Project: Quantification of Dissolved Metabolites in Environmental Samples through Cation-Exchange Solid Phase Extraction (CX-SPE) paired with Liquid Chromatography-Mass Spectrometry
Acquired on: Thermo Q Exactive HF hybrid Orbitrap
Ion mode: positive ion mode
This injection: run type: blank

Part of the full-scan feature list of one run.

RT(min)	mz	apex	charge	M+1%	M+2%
8.71	230.140	1.4e5	-	-	-
8.71	229.119	1.4e5	-	-	-
8.71	144.077	1.4e5	-	-	-
8.71	195.088	1.3e5	-	-	-
8.71	257.150	1.2e5	-	-	-
8.73	213.094	1.5e5	-	-	-
8.74	60.045	7.1e5	-	-	-
8.74	62.982	1.7e5	-	-	-
8.79	111.092	9.9e6	-	-	-
8.79	87.092	8.0e6	-	-	-
8.79	112.087	5.4e6	1	5	-
8.79	97.076	4.9e6	-	-	-
8.79	181.011	3.5e6	-	-	-
8.79	98.072	2.8e6	-	-	-
8.79	101.071	2.8e6	-	-	-
8.79	73.077	2.7e6	-	-	-
8.79	113.108	2.6e6	-	-	-
8.79	124.087	2.4e6	1	7	-
8.79	126.103	1.9e6	-	-	-
8.79	85.077	1.4e6	-	-	-
8.79	129.102	1.3e6	-	-	-
8.79	110.072	1.3e6	-	-	-
8.79	109.076	1.2e6	-	-	-
8.79	140.082	1.1e6	-	-	-
8.79	122.071	1.0e6	-	-	-
8.79	154.097	9.6e5	-	-	-
8.79	99.092	9.3e5	-	-	-
8.79	136.087	9.0e5	-	-	-
8.79	151.098	8.0e5	-	-	-
8.79	115.087	7.5e5	-	-	-
8.79	127.087	7.4e5	-	-	-
8.79	138.103	7.3e5	-	-	-
8.79	150.103	6.8e5	-	-	-
8.79	165.114	6.7e5	-	-	-
8.79	168.113	6.3e5	-	-	-
8.79	163.098	6.2e5	-	-	-
8.79	125.107	5.7e5	-	-	-
8.79	113.071	5.6e5	-	-	-
8.79	103.087	5.5e5	-	-	-
8.79	142.098	5.5e5	-	-	-
8.79	139.098	5.4e5	-	-	-
8.79	125.071	5.3e5	-	-	-
8.79	140.118	4.8e5	-	-	-
8.79	149.082	4.8e5	-	-	-
8.79	190.108	4.7e5	-	-	-
8.79	126.066	4.4e5	-	-	-
8.79	178.109	4.4e5	-	-	-
8.79	152.118	4.3e5	-	-	-
8.79	100.087	4.3e5	-	-	-
8.79	99.056	4.2e5	-	-	-
8.79	167.093	4.1e5	-	-	-
8.79	148.087	3.8e5	-	-	-
8.79	145.097	3.8e5	-	-	-
8.79	102.067	3.7e5	-	-	-
8.79	166.098	3.7e5	-	-	-
8.79	101.108	3.6e5	-	-	-
8.79	128.082	3.4e5	-	-	-
8.79	152.082	3.3e5	-	-	-
8.79	139.087	3.3e5	-	-	-
8.79	131.082	3.2e5	-	-	-
8.79	170.129	3.0e5	-	-	-
8.79	202.109	3.0e5	-	-	-
8.79	195.124	2.8e5	-	-	-
8.79	114.066	2.8e5	-	-	-
8.79	117.066	2.7e5	-	-	-
8.79	139.123	2.7e5	-	-	-
8.79	84.056	2.6e5	-	-	-
8.79	123.092	2.6e5	-	-	-
8.79	138.066	2.5e5	-	-	-
8.79	143.118	2.5e5	-	-	-
8.79	231.134	2.3e5	-	-	-
8.79	156.077	2.3e5	-	-	-
8.79	89.071	2.2e5	-	-	-
8.79	100.076	2.1e5	-	-	-
8.79	108.056	2.1e5	-	-	-
8.79	172.108	2.1e5	-	-	-
8.79	189.113	2.0e5	-	-	-
8.79	157.097	2.0e5	-	-	-
8.79	70.066	1.9e5	-	-	-
8.79	232.119	1.9e5	-	-	-
8.79	96.056	1.9e5	-	-	-
8.79	143.082	1.8e5	-	-	-
8.79	187.127	1.8e5	-	-	-
8.79	134.071	1.8e5	-	-	-
8.79	100.051	1.8e5	-	-	-
8.79	153.077	1.7e5	-	-	-
8.79	123.055	1.7e5	-	-	-
8.79	153.102	1.6e5	-	-	-
8.79	195.088	1.6e5	-	-	-
8.79	198.124	1.6e5	-	-	-
8.79	137.107	1.5e5	-	-	-
8.79	229.119	1.5e5	-	-	-
8.79	168.069	1.4e5	-	-	-
8.79	137.071	1.4e5	-	-	-
8.79	162.103	1.4e5	-	-	-
8.79	246.135	1.3e5	-	-	-
8.79	236.150	1.3e5	-	-	-
8.79	121.076	1.3e5	-	-	-
8.79	107.061	1.2e5	-	-	-
8.81	72.081	2.4e5	-	-	-
8.81	95.024	2.0e5	1	8	-
8.81	102.092	1.9e5	-	-	-
8.82	122.081	1.7e6	1	5	-
8.82	333.169	1.6e5	1	13	-
8.85	62.061	3.0e5	-	-	-
8.88	81.045	1.6e5	-	-	-
8.90	270.148	1.6e6	1	9	-
8.90	91.030	2.2e5	-	-	-
8.99	405.199	1.4e5	-	-	-
9.01	234.077	6.3e6	1	7	-
9.01	128.954	2.5e5	-	-	-
9.04	91.030	2.2e5	-	-	-
9.05	117.114	2.9e5	-	-	-
9.10	93.022	1.8e5	-	-	-
9.16	214.099	2.9e5	-	-	-
9.16	91.030	2.1e5	-	-	-
9.16	224.128	1.9e5	-	-	-
9.23	257.153	1.4e5	-	-	-
9.23	349.994	1.2e5	-	-	-
9.24	212.095	3.7e7	-	-	-
9.24	153.090	6.7e5	-	-	-
9.24	292.036	4.1e5	1	7	32
9.24	155.087	2.5e5	1	6	-
9.26	117.114	1.0e6	1	4	-
9.26	80.948	2.9e5	-	-	-
9.27	81.045	1.5e5	-	-	-
9.30	503.124	2.0e5	1	34	38
9.30	116.071	2.0e5	-	-	-
9.34	104.071	1.1e6	-	-	-
9.34	128.954	1.6e5	-	-	-
9.35	91.030	2.2e5	-	-	-
9.38	194.118	1.8e6	1	12	-
9.40	447.159	1.3e5	1	21	-
9.45	102.092	1.7e5	-	-	-
9.48	60.058	4.6e5	-	-	-
9.48	62.982	2.0e5	-	-	-
9.49	60.045	8.4e5	-	-	-
9.52	100.076	1.8e5	-	-	-
9.54	236.073	3.1e5	-	-	-
9.54	146.980	2.3e5	-	-	-
9.59	250.051	8.0e5	1	9	10
9.60	60.045	8.0e5	-	-	-
9.60	93.041	1.2e5	-	-	-
9.62	144.982	5.3e5	-	-	-
9.62	429.016	1.8e5	-	-	-
9.63	411.989	1.8e5	-	-	-
9.65	106.087	4.3e5	-	-	-
9.73	60.045	8.9e5	-	-	-
9.79	102.092	1.5e5	-	-	-
9.85	212.033	1.5e5	-	-	-
9.92	91.030	2.0e5	-	-	-
9.93	89.035	1.9e5	-	-	-
9.96	60.045	8.9e5	-	-	-
10.12	60.058	4.9e5	-	-	-
10.12	62.982	1.9e5	-	-	-
10.17	91.030	2.0e5	-	-	-
10.20	130.047	8.6e5	1	3	5
10.29	60.045	8.8e5	-	-	-
10.36	60.045	8.9e5	-	-	-
10.52	87.092	1.9e7	-	-	-
10.52	367.094	1.2e7	-	-	-
10.52	111.092	1.1e7	-	-	-
10.52	73.077	8.8e6	-	-	-
10.52	97.077	5.8e6	1	4	-
10.52	112.087	4.8e6	1	5	-
10.52	101.071	4.8e6	1	4	-
10.52	113.108	3.5e6	-	-	-
10.52	85.077	3.2e6	-	-	-
10.52	98.072	3.1e6	-	-	-
10.52	83.061	2.9e6	1	5	-
10.52	126.103	2.3e6	-	-	-
10.52	124.087	2.2e6	1	5	-
10.52	181.012	2.0e6	-	-	-
10.52	129.102	1.7e6	-	-	-
10.52	99.092	1.5e6	-	-	-
10.52	103.087	1.3e6	-	-	-
10.52	109.076	1.3e6	-	-	-
10.52	115.087	1.1e6	-	-	-
10.52	110.072	1.1e6	1	5	10
10.52	140.082	1.1e6	-	-	-
10.52	127.087	1.0e6	-	-	-
10.52	154.098	9.4e5	-	-	-
10.52	102.067	9.1e5	-	-	-
10.52	100.087	8.3e5	-	-	-
10.52	117.103	7.7e5	-	-	-
10.52	101.108	7.2e5	-	-	-
10.52	138.103	7.2e5	-	-	-
10.52	113.071	6.9e5	-	-	-
10.52	136.087	6.7e5	-	-	-
10.52	137.082	6.7e5	-	-	-
10.52	122.072	6.7e5	-	-	-
10.52	168.113	6.6e5	-	-	-
10.52	150.103	6.5e5	-	-	-
10.52	151.098	6.5e5	-	-	-
10.52	165.114	6.4e5	-	-	-
10.52	140.118	5.8e5	-	-	-
10.52	117.066	5.5e5	-	-	-
10.52	142.098	5.5e5	-	-	-
10.52	139.098	5.5e5	-	-	-
10.52	99.056	5.4e5	-	-	-
